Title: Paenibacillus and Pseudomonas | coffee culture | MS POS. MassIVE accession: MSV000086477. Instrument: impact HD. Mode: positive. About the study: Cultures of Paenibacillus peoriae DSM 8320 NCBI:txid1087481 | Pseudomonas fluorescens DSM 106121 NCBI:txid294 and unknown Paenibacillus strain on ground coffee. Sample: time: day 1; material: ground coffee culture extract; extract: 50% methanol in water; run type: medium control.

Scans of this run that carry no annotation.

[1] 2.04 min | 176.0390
40-100%: 108.001
10-40%: 176.039	148.040	146.023	134.021	133.014	120.040
0-10%: 174.059	147.031	144.992	144.043	132.041	130.025	126.985	126.015	116.991	109.006	107.029	106.021	103.010	88.991	80.984	80.000

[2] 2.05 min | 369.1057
40-100%: 177.023	144.992
10-40%: 178.026	149.024	116.992
0-10%: 195.057	163.005	145.996

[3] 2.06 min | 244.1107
40-100%: 229.085	214.059
10-40%: 244.110	230.088	215.063	186.061	163.005	144.990
0-10%: 242.091	231.062	228.078	200.081	187.066	177.021	160.978	158.064	149.070	149.024	142.963	136.037	135.005	134.019	124.951	123.003	116.992	108.001	86.048	83.997

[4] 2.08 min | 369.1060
40-100%: 177.023	144.992
10-40%: 178.027	116.992
0-10%: 195.059	163.005	149.024	147.007	145.995

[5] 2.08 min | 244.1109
40-100%: 229.085	214.060
10-40%: 244.110	215.064	186.062	144.993	83.996
0-10%: 242.094	230.090	198.062	187.068	177.025	163.005	160.978	158.062	156.043	149.070	149.023	142.965	135.006	125.006	124.949	123.004	122.018	120.040	107.999	107.029	86.047

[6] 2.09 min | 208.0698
40-100%: 147.008	119.007
10-40%: 206.054	164.075	148.009	146.024	134.022	91.007
0-10%: 208.066	206.088	190.058	178.056	164.040	162.058	160.037	150.056	148.039	140.032	138.018	136.038	132.041	120.039	120.009	118.023	111.998	110.016	109.011	108.003

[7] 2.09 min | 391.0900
40-100%: 195.059
10-40%: 177.023	163.005	138.028
0-10%: 389.202	389.160	389.125	388.165	373.085	329.063	273.008	227.114	202.072	196.063	193.036	190.060	180.108	176.038	144.993	137.070	135.007	120.040	116.991	110.028	105.023	98.931	96.035	83.996

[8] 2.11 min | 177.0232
40-100%: 134.021	133.014	120.040	108.001
10-40%: 149.024	148.040	147.031	146.021	132.042	121.042	116.991	111.013	109.008	107.028	88.991	80.984
0-10%: 175.060	160.042	149.043	139.965	135.025	134.002	131.031	126.988	126.016	118.021	106.020	105.024

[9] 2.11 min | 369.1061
40-100%: 177.023	144.992
10-40%: 195.058	178.026	147.008	116.992
0-10%: 208.070	194.051	163.006	149.023	148.012	145.995	133.997

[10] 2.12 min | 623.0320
40-100%: 623.032	540.002
10-40%: 558.014	541.004	477.985	475.987	455.980	415.964	413.966	393.960	195.058
0-10%: 353.942	351.948	331.940	289.924	163.006

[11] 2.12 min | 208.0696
40-100%: 147.008	119.008
10-40%: 91.006
0-10%: 208.069	206.089	206.054	190.056	164.074	162.057	162.021	161.030	160.040	152.033	150.054	150.022	149.073	149.040	148.040	148.009	146.022	138.020	136.039	134.022	132.042	122.019	120.012	117.019	110.014

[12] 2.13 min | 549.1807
40-100%: 195.059
10-40%: 196.062	163.006
0-10%: 329.062	311.049	164.009	138.029

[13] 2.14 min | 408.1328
40-100%: 241.054	232.049	195.059
10-40%: 320.091	217.044
0-10%: 406.177	406.133	329.064	311.084	287.046	273.030	269.034	242.056	235.055	233.049	223.043	214.034	210.052	204.035	196.063	194.049	175.018	166.013	153.009	138.027

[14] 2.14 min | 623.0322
40-100%: 623.032	540.002
10-40%: 558.015	477.983	475.987	455.980	415.964	413.968	393.960	195.059
0-10%: 559.019	541.004	457.975	353.942	351.946	331.938	289.925	163.006

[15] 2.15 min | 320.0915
40-100%: 318.119	195.059
10-40%: 302.082	300.107	272.107	268.072	241.051	232.047	230.091	204.036	173.097	147.007	138.031	95.999
0-10%: 304.137	304.100	303.092	300.074	274.087	260.072	228.079	214.063	174.056	166.055	166.014	153.005	136.040	110.017

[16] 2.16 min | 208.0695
40-100%: 147.008	119.008
10-40%: 91.007
0-10%: 208.066	206.086	206.054	190.060	178.020	164.073	163.056	162.057	162.020	160.041	151.028	150.056	150.019	149.048	148.039	148.011	146.026	138.015	136.037	134.021	122.017	120.012	118.024	108.001	70.013

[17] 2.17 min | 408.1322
40-100%: 320.092	241.054	232.048
10-40%: 217.044	195.059
0-10%: 406.179	321.093	287.047	273.030	269.035	243.051	242.056	235.056	233.049	223.042	218.047	214.036	210.050	204.035	201.045	196.060	195.033	194.051	175.019	166.012	153.006	138.028

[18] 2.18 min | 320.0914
40-100%: 318.155	318.119
10-40%: 318.080	304.102	302.120	302.083	300.105	277.050	260.075	258.093	241.054	232.049	223.040	210.050	196.064	195.059	194.051	190.050	175.023	138.027	136.037	126.015
0-10%: 295.072	272.114	271.066	259.086	166.012	147.009

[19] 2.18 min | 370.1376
40-100%: 147.008
10-40%: 208.070	148.011
0-10%: 195.058	190.057	177.023	163.006	144.991	119.008

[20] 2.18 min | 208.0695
40-100%: 147.008	119.008
10-40%: 206.052	190.055	178.056	164.074	164.037	162.057	162.021	151.027	150.055	150.022	148.040	148.009	146.024	134.021	133.014	122.018	120.012	91.007
0-10%: 208.069	206.087	172.045	160.041	149.013	136.005	120.041	115.009

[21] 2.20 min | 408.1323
40-100%: 320.091	241.054	232.048	217.043
10-40%: 195.059
0-10%: 406.140	321.093	311.088	287.047	273.030	269.035	243.050	242.055	235.056	233.050	223.042	218.048	214.034	210.050	204.035	201.045	196.061	194.051	175.018	166.013	153.008	144.000	138.029

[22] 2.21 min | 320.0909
40-100%: 318.154	318.121	241.053	195.059
10-40%: 318.084	304.098	303.086	302.120	302.087	277.052	276.102	272.106	260.071	254.063	232.048	225.133	204.037	175.018	166.013	138.028	137.022	95.996
0-10%: 286.086	188.041	162.022	153.006	150.017	136.036

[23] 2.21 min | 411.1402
40-100%: 241.055	232.048	217.044	195.058
10-40%: 329.062	311.052	287.048	235.057	218.048	204.035	194.051	175.019	166.012	153.007	138.028	98.929
0-10%: 320.092	273.030	269.036	233.050	223.043	216.037	210.050	196.061	196.019	149.046	144.000	116.944

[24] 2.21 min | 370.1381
40-100%: 147.008
10-40%: 208.070	195.059	163.005	148.011
0-10%: 368.138	197.102	194.052	190.057	177.023	176.041	144.992	138.027	119.008	98.929	86.048

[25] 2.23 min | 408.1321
40-100%: 320.091	241.054	232.048	195.059
10-40%: 217.044	204.035
0-10%: 406.172	406.143	321.093	287.048	273.030	269.034	242.056	235.056	233.050	223.042	218.049	216.036	214.034	210.049	196.061	194.052	175.018	166.013	153.006	151.058	144.001	138.030

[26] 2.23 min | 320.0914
40-100%: 318.144	318.122	195.058
10-40%: 318.088	304.103	302.122	300.102	295.072	277.049	276.105	274.088	272.101	260.073	258.056	256.071	241.054	232.050	225.137	205.069	204.035	194.052	187.067	175.017	166.015	164.035	151.063	126.015	95.998

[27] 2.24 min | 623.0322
40-100%: 623.032	540.002
10-40%: 558.014	477.983	475.987	455.977	415.963	393.958	195.059
0-10%: 541.007	413.966	351.947	331.937	289.924	163.005

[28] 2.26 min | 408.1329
40-100%: 241.054	195.059
10-40%: 406.174	406.139	320.092	232.048	196.061
0-10%: 405.181	287.049	242.056	234.125	223.039	218.052	217.044	216.037	210.052	204.033	197.063	194.051	175.018	163.006	151.052	138.029	120.038	110.027	84.032

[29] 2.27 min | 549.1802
40-100%: 195.059
10-40%: 196.062	163.006
0-10%: 164.009	138.029

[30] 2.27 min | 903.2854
40-100%: 195.059
10-40%: 517.130	325.056	163.005
0-10%: 551.134	518.133	499.120	343.068	326.059	301.051	283.042	233.022	217.045	196.061

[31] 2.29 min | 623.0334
40-100%: 623.033	540.003
10-40%: 558.013	477.983	475.988	455.979	415.961	413.968	393.960	195.059
0-10%: 620.232	541.005	457.975	353.941	351.948	331.938	163.005

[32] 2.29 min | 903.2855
40-100%: 195.059
10-40%: 517.130	325.056	196.061	163.006
0-10%: 518.134	499.120	343.067	341.051	326.059	301.054	283.041	233.020	217.045

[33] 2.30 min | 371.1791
40-100%: 195.058	177.023	147.007	144.992
10-40%: 369.136	197.100	178.026	163.006	147.039	129.025	116.992	86.048
0-10%: 369.181	234.051	223.082	208.070	196.064	150.058	149.021	148.038	148.011	145.995	138.028	129.062	120.040	110.028	90.005	83.996

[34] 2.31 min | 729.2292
40-100%: 195.059
10-40%: 196.060
0-10%: 713.171	685.176	557.124	517.134	377.076	343.067	326.057	325.056	301.053	284.045	283.041	255.045	217.045	163.006	138.029

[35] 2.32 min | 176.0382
40-100%: 176.038	148.039	134.021	133.014	120.040	108.001
10-40%: 174.060	148.004	147.031	146.025	144.044	132.041	130.027	107.029	106.020
0-10%: 163.011	136.002	133.042	131.030	125.007	121.040	118.025	107.935	104.006	98.929	95.997	80.984	80.001

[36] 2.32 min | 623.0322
40-100%: 623.032	540.003
10-40%: 558.014	541.009	477.983	475.986	455.981	415.963	413.967	393.961	331.937
0-10%: 620.233	478.978	457.977	351.945	290.908	289.925	195.059	163.005

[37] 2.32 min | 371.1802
40-100%: 195.059	177.023	147.008
10-40%: 197.100	147.040	144.992	138.028	90.009	86.048
0-10%: 369.176	369.139	225.098	223.081	208.068	198.105	196.062	190.058	178.052	177.070	163.005	148.041	148.017	137.021	129.025	120.040	116.991	110.027	83.997

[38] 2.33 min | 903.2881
40-100%: 195.059
10-40%: 517.129	325.056
0-10%: 518.137	515.115	499.122	407.087	343.066	341.049	326.061	301.052	283.043	233.019	217.046	196.060	163.005

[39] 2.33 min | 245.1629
40-100%: 229.086	214.058	187.064	186.061	86.048	83.996
10-40%: 243.092	231.064	230.090	230.056	228.077	202.060	201.074	200.080	198.061	198.028	188.076	188.041	184.045	176.041	174.060	172.045	158.063	148.038	144.045	136.038	123.005	120.038

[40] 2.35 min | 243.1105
40-100%: 229.085	214.060	186.060	116.945	98.930	86.048	83.995
10-40%: 230.057	228.077	226.058	215.063	200.078	198.063	197.099	187.069	184.045	174.035	172.041	163.090	158.063	134.958	132.062	132.041	123.003	122.019	120.039	108.000	107.029

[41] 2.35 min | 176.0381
40-100%: 176.040	148.039	134.021	133.013	120.040	108.000
10-40%: 174.060	147.031	146.023	136.001	135.025	132.040	130.025	122.019	121.044	107.030	106.021
0-10%: 163.013	160.040	149.046	131.029	120.001	118.024	117.014	109.009	105.009	92.004	80.001

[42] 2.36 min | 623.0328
40-100%: 623.032	540.003
10-40%: 558.014	541.006	477.984	475.987	455.979	415.964	413.967	393.962	195.058
0-10%: 620.237	457.974	351.947	331.939	163.005

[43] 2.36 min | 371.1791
40-100%: 195.059
10-40%: 369.171	369.134	223.082	197.100	177.023	163.006	147.008	138.026	86.047
0-10%: 224.087	208.071	196.062	190.054	178.055	177.070	176.037	164.037	148.025	147.040	130.012	129.026	121.045	120.040	110.026	95.998	84.032	83.995

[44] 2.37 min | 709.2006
40-100%: 325.056	283.042	195.060	163.005
10-40%: 707.329	707.289	706.332	706.229	517.125	341.050	301.053	284.042	233.020	217.047	196.061	164.008	147.009	136.986
0-10%: 343.065	327.071	326.057	297.056	255.040	243.122	197.099	177.020	161.026	155.046

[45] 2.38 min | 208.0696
40-100%: 208.070	122.019
10-40%: 162.058	160.042	147.031	146.024	134.021	123.025
0-10%: 206.090	206.054	190.057	175.033	164.039	163.029	162.023	152.034	151.028	150.056	150.020	149.012	148.040	147.057	147.008	133.015	132.041	121.035	109.009	94.021

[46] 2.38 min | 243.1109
40-100%: 229.085	214.059	187.069	186.061	124.000	123.003	120.040	116.944	108.002	98.929	86.048	83.995
10-40%: 241.076	230.054	228.073	226.059	198.063	185.077	164.037	158.061	137.022	136.037	134.959	134.022	125.003	122.020	107.029	95.998

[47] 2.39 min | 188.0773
40-100%: 188.078	144.044
10-40%: 160.042	146.023	145.052	131.034	122.019	109.009	107.030	95.003
0-10%: 186.059	173.044	172.044	162.058	160.078	158.026	148.038	147.032	146.054	134.022	133.014	132.041	130.025	125.006	117.015	115.011	94.018	80.984

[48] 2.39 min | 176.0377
40-100%: 176.040	134.021	133.013	120.040	108.001
10-40%: 174.060	160.038	149.044	148.076	148.043	146.023	144.045	136.002	132.041	130.026	122.019	118.022	107.030	106.020	79.999
0-10%: 162.057	159.056	133.045	131.029	121.043	111.011	91.006	80.984

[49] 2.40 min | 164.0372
40-100%: 164.037	146.024
10-40%: 162.058	162.021	149.010	148.040	147.030	146.060	136.037	134.021	133.013	126.987	122.019	121.011	120.004	118.022	117.015	108.000	107.016	95.998	91.007	88.990
0-10%: 149.072	149.047	147.054	136.001	94.019	93.009

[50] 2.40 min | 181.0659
40-100%: 135.054
10-40%: 136.060	122.045	121.033	109.032
0-10%: 181.068	164.069	163.057	163.008	152.035	149.050	140.034	135.008	134.025	133.036	125.028	124.037	122.018	120.028	116.945	111.013	108.027	107.013	105.024	98.930	92.004	80.983	65.911

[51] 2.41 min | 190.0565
40-100%: 190.057	188.078	146.024	144.044
10-40%: 172.044	162.057	160.042	148.039	147.031	145.049	138.028	133.013	132.042	131.034	130.027	123.027	122.019	109.008	108.001	107.029	95.002
0-10%: 187.067	162.022	134.019	118.023	117.016	94.019	80.984
